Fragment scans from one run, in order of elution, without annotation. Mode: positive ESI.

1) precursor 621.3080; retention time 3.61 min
strong (>30%): 263.1390
medium (5-30%): 101.0732 110.0741 116.0734 156.0777 215.1362 222.1017 229.1528 250.1292 261.1317 264.1376 279.1377 281.1493 293.1473 295.1634 323.1576 331.1828 341.1642 359.1764 363.1743 440.2123 471.2299 506.2484 510.2297 541.2690 555.2793 585.2953 621.3111

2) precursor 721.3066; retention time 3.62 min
strong (>30%): 201.1234 229.1184
medium (5-30%): 86.1056 155.0704 175.1229 187.1450 202.1242 215.1378 216.1431 228.1348 229.1543 294.1390 303.1693 312.1521 313.1520 330.1611 333.1564 379.2289 397.2424 400.2292 407.2283 419.2006 425.2488 494.2195 610.3268 705.3162 706.3461 719.3654

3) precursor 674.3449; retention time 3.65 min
strong (>30%): 229.1566
medium (5-30%): 116.0781 129.0702 138.0554 166.0888 173.1341 175.1212 186.0899 209.0891 226.0867 230.1553 235.0558 244.1635 246.1191 247.1103 279.1306 293.1434 299.1639 330.1984 375.1779 411.1367 495.2231 519.2180 557.3013 602.1828 628.2614 657.2599 672.3290

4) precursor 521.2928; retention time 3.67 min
strong (>30%): 118.0907 231.1710
medium (5-30%): 86.1016 100.0809 116.0745 120.0840 128.0738 206.1187 211.1445 232.1740 233.1656 259.1642 263.1402 425.2427
weak (<5%): 110.0759 119.0933 220.1333

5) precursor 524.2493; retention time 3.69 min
strong (>30%): 175.0918 203.0860 223.1077
medium (5-30%): 100.0799 104.0582 116.0753 118.0893 120.0852 130.0728 143.1216 157.0983 158.0648 166.0891 171.1127 176.0957 177.1022 204.0888 206.1167 224.1126 228.1351 231.1698 232.1742 259.1667 302.1505

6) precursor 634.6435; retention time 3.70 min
strong (>30%): 173.1305 201.1248
medium (5-30%): 174.1260 202.0828 202.1262 234.1456 263.1385 288.1527 360.1489 420.2060 557.2659 604.2153
weak (<5%): 271.0957 289.1180 343.1336 377.1947 558.2681

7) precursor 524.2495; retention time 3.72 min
strong (>30%): 120.0847 166.0883 175.0923 203.0844 223.1088 231.1700
medium (5-30%): 104.0583 110.0758 116.0740 118.0892 130.0731 136.0786 147.1163 177.0994 201.1232 204.0893 206.1171 207.1106 213.1198 214.1305 215.1399 224.1094 228.1375 232.1729 263.1385 302.1502 322.1850 522.2599

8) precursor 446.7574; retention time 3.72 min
strong (>30%): 120.0841 145.0997 173.0929 260.1969 362.1707
medium (5-30%): 121.0876 124.0769 129.1016 130.0889 146.1027 147.0401 147.1154 172.1014 177.0571 178.1240 193.1347 217.1035 217.1337 227.1463 263.1006 268.1224 272.1674 303.1519 334.1375 347.1242 365.1403 405.2262 433.2010

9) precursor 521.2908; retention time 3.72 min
strong (>30%): 116.0753 118.0911 120.0851 175.0919 203.0857 206.1218 211.1453 231.1693 259.1635 263.1367
medium (5-30%): 86.1035 100.0819 104.0565 110.0770 130.0721 136.0768 165.0906 166.0871 177.0551 207.1195 223.1067 227.1424 232.1745 239.1330 240.1377 241.1564 257.1533 264.1381

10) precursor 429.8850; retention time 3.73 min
strong (>30%): 136.0789 215.1031 249.1561 279.0968 328.1854 378.1647
medium (5-30%): 84.0846 86.1000 120.0840 147.1143 187.1070 199.1816 204.1323 207.1077 213.1613 243.1369 250.1667 251.1024 260.1970 261.1246 277.1604 295.1637 350.1729 373.2783 392.1715 411.2502 427.2175 428.2292

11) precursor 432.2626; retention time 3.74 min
strong (>30%): 136.0792 147.1152 215.1040 216.1255 249.1592 260.1989 279.0980 378.1661
medium (5-30%): 86.1029 116.0747 129.1039 130.0925 137.0811 146.0839 159.0894 187.1103 199.1809 213.1634 217.1277 250.1594 261.2007 277.1525 280.0905 328.1861 350.1858 373.2797 392.1809 430.2147

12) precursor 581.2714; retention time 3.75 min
strong (>30%): 170.0936 218.0948 246.0899 345.1584
medium (5-30%): 110.0727 143.1187 153.0670 158.0984 166.0887 171.1154 176.0927 181.0681 201.0702 203.1223 219.0980 229.0692 237.1198 240.1137 247.0945 248.0866 263.1382 286.1259 289.1795 317.1648 328.1371 346.1579 561.2267 579.3315

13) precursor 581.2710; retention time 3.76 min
strong (>30%): 170.0944 218.0948 246.0894 345.1562
medium (5-30%): 86.1032 116.0780 143.1214 153.0696 166.0869 171.1120 176.0914 180.1062 201.0686 207.1137 219.1045 231.1154 235.1111 237.1244 238.1219 247.0807 247.1007 248.0924 286.1165 289.1732 301.1159 317.1743 328.1274 416.1917

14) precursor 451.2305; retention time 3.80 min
strong (>30%): 120.0852 187.1441
medium (5-30%): 110.0763 132.1063 156.0777 171.1130 183.1476 188.1469 209.1608 224.1601 241.1617 242.0932 243.0924 251.1684 259.1060 262.1161 267.1282 269.1544 276.1354 281.1559 295.1936 303.1736 306.2153 367.1592 378.1566 380.2010 383.1950 449.2544

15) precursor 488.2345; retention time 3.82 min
strong (>30%): 138.0582 166.0517
medium (5-30%): 108.0497 120.0522 120.0849 122.0627 126.0605 137.0598 148.0420 167.0544 170.1219 183.1515 211.1404 215.1406 217.1333 245.1225 295.1687 488.2389
weak (<5%): 107.0571 110.0748 124.0393 180.1042 280.1253

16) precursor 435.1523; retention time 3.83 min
strong (>30%): 305.0922 435.1567
medium (5-30%): 86.0990 110.0772 120.0838 180.1013 201.0712 263.1405 275.1388 288.0672 291.0672 301.1171 303.1499 333.0910
weak (<5%): 107.0561 116.0745 121.0838 124.0454 130.0702 136.0819 157.0698 162.0623 245.0498 249.1187 265.0877 284.1179 305.1562 361.0795

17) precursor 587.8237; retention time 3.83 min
strong (>30%): 187.1451
medium (5-30%): 147.1137 180.1025 188.1489 215.1398 229.0933 260.1960 344.1217 373.2811 504.3214 585.3116

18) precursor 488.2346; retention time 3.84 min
strong (>30%): 120.0842 138.0583 166.0515
medium (5-30%): 86.1043 108.0482 110.0688 122.0639 156.0811 165.0567 170.1207 177.0583 182.1046 184.1266 190.0505 205.0983 206.1167 207.1072 211.1399 217.1349 245.1270 251.1458 254.1098 261.1639 262.1405 263.1404 280.1276 295.1673 488.2384

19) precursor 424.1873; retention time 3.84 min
strong (>30%): 180.1037
medium (5-30%): 100.0820 110.0720 110.1034 120.0856 124.0802 129.1061 132.0816 136.0792 167.1595 181.1027 204.1351 228.0995 254.0724 272.0786 279.0999 281.0610 335.0598 359.1259 364.0797
weak (<5%): 139.1071 174.1401 175.1225 207.1030 270.1051 283.1028 357.0847 422.2553

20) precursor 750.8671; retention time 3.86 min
strong (>30%): 156.0782 173.1297 201.1242 288.1549 340.1942 750.8668
medium (5-30%): 116.0728 174.1368 188.0750 202.0823 227.1136 244.1264 269.1557 303.1714 325.1602 341.1934 342.1427 370.2253 384.1879 402.2003 471.2039 472.2060 489.2260 542.2532 543.2363 561.2752 639.2953 697.3937

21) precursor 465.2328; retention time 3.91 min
strong (>30%): 465.2317
medium (5-30%): 86.1003 120.0845 130.0680 137.0632 156.0782 159.0937 171.1125 180.1040 218.0500 244.0956 254.0704 258.1140 272.0788 361.1429 377.1310 379.1530 452.1915
weak (<5%): 110.0763 136.0811 159.1189 175.1268 200.0630 236.0634 249.1057 303.1557 343.1337 380.1538

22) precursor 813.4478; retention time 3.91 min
strong (>30%): 242.1086 313.1502 467.2136
medium (5-30%): 173.1026 180.1043 182.0786 274.1840 305.1820 314.1526 331.1168 371.1661 391.1961 392.2177 408.2207 425.2128 426.2349 465.2430 466.2528 468.2194 575.3325 589.2969 592.3107 610.2687 610.3129 657.8834 756.2714 810.4090 811.4424

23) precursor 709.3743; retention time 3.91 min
strong (>30%): 267.1690 709.3776
medium (5-30%): 137.0621 180.1045 250.1420 263.1419 398.1969 415.2212 426.1964 443.2145 531.3172 691.3706
weak (<5%): 107.0528 120.0854 136.0743 177.0947 184.0728 205.0885 229.1546 268.1747 295.1086 326.1305 361.2410 369.2205 444.2128 445.1894 468.2353 586.1838

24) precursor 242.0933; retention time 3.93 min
strong (>30%): 137.0625 197.0137 215.0219
medium (5-30%): 107.0546 122.0387 138.0637 150.0671 160.9956 169.0652 179.0036 179.0695 187.0796 196.0656 197.0661 198.0197 205.0834 210.0249 211.0267 211.0739 216.0332 220.0258 227.0723 229.0851
weak (<5%): 176.0576 199.0770 217.0170 229.0415 237.1329

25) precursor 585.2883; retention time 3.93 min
strong (>30%): 166.0513
medium (5-30%): 120.0853 122.0638 126.0584 138.0575 167.0548 251.1365 295.1625 296.1662 541.2659 585.2870
weak (<5%): 181.0987 279.1334

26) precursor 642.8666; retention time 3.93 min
strong (>30%): 187.1470 212.1048 215.1380 295.1394 296.1226 313.1516 408.2221 426.2323 642.8685
medium (5-30%): 136.0810 180.1059 184.1104 195.0791 199.1087 213.1028 263.1334 267.1687 272.1708 277.1549 279.1101 312.1942 385.2507 390.2148 391.1979 409.2200 427.2360 585.8434 589.3016

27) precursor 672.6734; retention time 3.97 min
strong (>30%): 173.1306 201.1266
medium (5-30%): 174.0903 174.1299 180.1071 196.0645 202.0856 202.1311 245.1253 260.1991 263.1379 288.1540 289.1099 303.1728 326.1292 343.1492 347.2258 353.1179 358.1678 361.1586 402.1651 443.2063 462.2548 533.2890 548.2048 553.2971 604.2242 670.3486

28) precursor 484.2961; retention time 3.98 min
strong (>30%): 110.0755 156.0770 180.1022 484.2991
medium (5-30%): 130.0702 131.0650 149.0659 157.0894 159.0927 161.0968 173.1280 175.1205 181.1061 197.1315 197.1615 206.1221 225.0970 241.1129 297.1188 298.1005 312.1931 339.0825 359.1238 359.1578 438.2964 439.2988 464.2596 482.2853

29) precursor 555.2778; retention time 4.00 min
strong (>30%): 136.0427
medium (5-30%): 108.0473 120.0836 137.0466 148.0059 180.1047 187.1495 191.0724 221.1319 229.1524 249.1259 263.1381 265.1550 511.2509 555.2742
weak (<5%): 124.0779 144.1003 156.0779 167.0785 177.0924 191.1252 211.1434 213.1604 215.1382 266.1625 310.1341

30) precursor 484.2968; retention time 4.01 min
strong (>30%): 110.0744 156.0777 180.1019 438.2917 484.2976
medium (5-30%): 86.1033 93.0730 99.0853 123.0848 124.0804 131.0917 132.0840 136.0796 146.0644 157.0846 159.0932 216.1485 226.1255 230.1201 231.1212 276.1252 300.1115 312.1905 342.1373 436.2772 439.2982 466.2965 482.2860

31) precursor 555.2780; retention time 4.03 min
strong (>30%): 136.0420
medium (5-30%): 110.0756 116.0754 134.0601 137.0449 144.1067 147.9989 148.0771 156.0880 167.0624 180.1028 184.0717 186.0777 207.0627 215.1396 221.0509 221.1292 233.1621 256.1684 265.1513 266.1571 279.1197 293.1485 348.1632 383.1688 484.3003 511.2581 553.2999

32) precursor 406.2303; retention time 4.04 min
strong (>30%): 100.0805 112.1158 169.1356 213.1608
medium (5-30%): 86.1024 101.0788 107.0531 120.0849 124.1152 126.1324 141.1432 152.1076 166.0860 170.1370 197.1298 214.1661 279.1745 348.0867
weak (<5%): 110.0719 113.1194 127.0892 142.1246 390.1325

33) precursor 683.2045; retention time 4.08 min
strong (>30%): 353.0978
medium (5-30%): 115.0900 121.0906 129.1056 135.0840 136.0767 137.0629 169.1340 180.1053 187.1149 195.0919 213.1590 215.1406 265.0963 295.0894 303.1699 311.1915 333.1804 341.1475 354.1005 355.1037 355.1424 367.2059 371.2379 374.1337 387.0741 449.1661 480.2139

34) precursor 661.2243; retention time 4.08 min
strong (>30%): 295.0972 296.0971 333.1802
medium (5-30%): 116.0760 120.0835 136.0802 148.0826 172.1445 175.1234 180.1039 192.0801 196.1361 199.1810 217.1339 236.1267 267.1032 269.1593 285.1080 289.0964 313.1058 327.1336 334.1786 341.1511 342.1508 353.1001 371.1997 387.0716 659.3036

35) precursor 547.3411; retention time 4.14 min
strong (>30%): 178.1243
medium (5-30%): 86.1011 116.0738 120.0844 160.1139 178.0876 179.1250 195.0888 246.1545 291.1694 291.2043 292.2057 319.1996
weak (<5%): 229.1551 432.2943

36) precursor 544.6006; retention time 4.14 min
strong (>30%): 178.1241 229.1544 291.1720 291.2052 319.1649 319.1992 432.2829
medium (5-30%): 86.1018 116.0729 120.0860 159.0965 160.1151 175.1201 178.0891 179.1297 180.1030 195.0891 215.1366 227.1760 246.1587 263.1378 265.1559 284.1555 292.1695 320.2036 361.1837 433.2964 542.2584

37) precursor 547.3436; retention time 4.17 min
strong (>30%): 156.0781 178.0883 178.1245 291.2047
medium (5-30%): 110.0746 116.0733 143.0870 159.0973 160.1143 179.1255 229.1551 246.1546 291.1754 292.2099 319.1693 319.1996 545.2962 547.3518
weak (<5%): 86.1018 118.0732 162.0275 167.0929 175.1188 252.1124 259.1620 432.2752

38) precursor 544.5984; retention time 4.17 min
strong (>30%): 178.1241 246.1557 291.1723 291.2076 319.1651 319.2015 432.2836
medium (5-30%): 110.0703 116.0732 120.0850 136.0735 137.0629 156.0829 159.0945 171.1164 178.0887 180.1039 187.1463 195.0914 199.1817 207.0678 229.1574 257.1293 263.1335 284.1396 292.2014 480.4862 542.2758

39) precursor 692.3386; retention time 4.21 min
strong (>30%): 130.0673 147.1146 159.0949
medium (5-30%): 86.1024 110.0768 116.0802 131.0746 160.0976 183.1532 187.0901 187.1445 234.1348 260.1974 274.1167 303.1656 345.1080 373.2780 375.1620 436.1917 442.6997 458.1895 462.2639 504.3202 537.7966 617.4052 626.2650 690.2647 690.3315

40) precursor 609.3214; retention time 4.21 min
strong (>30%): 206.1175 277.1905 359.1631 440.2513 458.2648 466.2300
medium (5-30%): 112.1160 159.0912 180.1043 207.1218 236.1288 253.1577 263.1390 278.1943 293.1806 299.1418 358.1494 360.1601 441.2441 442.2412 459.2666 464.2288 467.2409 468.2368 606.3146
weak (<5%): 168.1645 303.1303 479.1239

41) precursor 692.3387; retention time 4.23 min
strong (>30%): 130.0681 159.0939
medium (5-30%): 86.1010 130.0935 131.0718 132.0855 147.1163 160.0927 187.1456 199.1799 229.1187 235.1155 260.1964 263.1362 300.1615 330.1660 345.1039 373.2776 399.1210 431.2000 504.3250 542.2049 554.2456 589.2059 644.2604 689.2729 690.2936 690.3467

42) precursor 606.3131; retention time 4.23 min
strong (>30%): 206.1188 277.1907 440.2546
medium (5-30%): 207.1220 236.1286 278.1946 359.1560 441.2500 442.2589 458.2639 459.2701 466.2375 606.3195
weak (<5%): 263.1457 293.1812 299.1396

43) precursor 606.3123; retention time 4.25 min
strong (>30%): 206.1199 277.1903 440.2487
medium (5-30%): 86.1024 116.0735 177.0492 180.1012 185.1664 205.1317 207.1226 220.1324 222.1124 234.1149 236.1265 263.1379 278.1930 293.1863 299.1385 301.1533 357.0962 358.1544 359.1582 425.2520 441.2446 442.2668 443.2656 458.2646 459.2650

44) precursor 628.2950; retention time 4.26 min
strong (>30%): 628.2957
medium (5-30%): 101.0744 175.1178 180.1044 237.1844 273.1606
weak (<5%): 120.0833 176.0683 179.1093 195.0627 205.1073 209.0804 222.0871 227.1134 228.1396 231.0567 245.1177 258.1555 288.1045 323.2421 333.1008 353.2481 354.2428 363.1479 420.6861 502.2584 561.2751 626.3168

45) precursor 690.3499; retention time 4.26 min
strong (>30%): 199.1828 227.1758
medium (5-30%): 86.1031 120.0837 130.0685 147.1174 159.0953 185.1689 200.1840 213.1584 228.1771 263.1383 303.1670 304.1646 326.2421 383.2634 384.2740 417.2480 443.2870 444.2916 468.2468 502.3398 530.3282 541.3047 542.3111 554.2526 687.3942 690.3494

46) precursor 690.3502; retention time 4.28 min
strong (>30%): 199.1820 227.1758
medium (5-30%): 120.0841 130.0662 147.1151 180.1010 200.1833 228.1776 270.1798 303.1666 304.1690 318.1855 326.2441 381.2572 383.2648 389.2472 399.1103 417.2462 431.2629 468.2513 482.2951 502.3336 503.3457 530.3322 541.3007 596.3782 613.3910 690.3531

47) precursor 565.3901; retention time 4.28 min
strong (>30%): 565.3884
medium (5-30%): 136.0791 161.0594 175.1158 180.1046 207.1109 337.2510 563.3474
weak (<5%): 95.0746 110.0775 148.0540 158.0849 192.1356 193.1132 211.1292 231.1709 245.0851 269.1100 271.1683 295.0963 295.1510 320.1868 348.2599 351.1353 397.2556 470.2631 535.3606 542.2489

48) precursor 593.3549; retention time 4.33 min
strong (>30%): 187.1451 215.1395 254.1503 272.1607 357.2473 554.2427
medium (5-30%): 86.1020 142.1257 143.1258 152.1074 169.1369 180.1049 188.1499 197.1284 258.1460 263.1320 273.1642 276.1568 284.1913 285.0771 385.2398 389.2399 447.1226 460.2785 555.2451 572.2548 573.3566 593.3599

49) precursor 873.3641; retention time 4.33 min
strong (>30%): 433.1709 463.1829
medium (5-30%): 265.1549 434.1737 464.1831
weak (<5%): 177.0589 435.1715

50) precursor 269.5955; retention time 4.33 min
strong (>30%): 145.0301 177.0564 253.0260 254.0078
medium (5-30%): 117.0369 136.0544 137.0627 149.0614 159.0508 161.0609 175.0620 179.0611 192.0712 199.9773 208.0080 210.0109 225.0434 232.0286 237.0051 240.0765 248.1267 255.0199 256.0135 265.1556
weak (<5%): 134.0357 178.0599 229.0684 252.0323

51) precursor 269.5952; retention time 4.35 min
strong (>30%): 145.0318 177.0567
medium (5-30%): 89.0425 116.0737 117.0406 124.0734 144.0498 145.1005 149.0660 157.1128 165.1320 171.0505 176.0743 178.9697 194.0932 211.0681 216.1127 228.0666 229.0404 235.0198 235.9972 237.0055 240.0804 248.1304 250.0453 253.0228 254.0096 255.0174

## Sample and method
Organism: Mus musculus
MS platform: maXis 4G
Extract: methanol-water (7:3)
Time: time point 2
Material: feces
Treatment: glycocholic acid gavage
Title: Bile acids gavage experiment
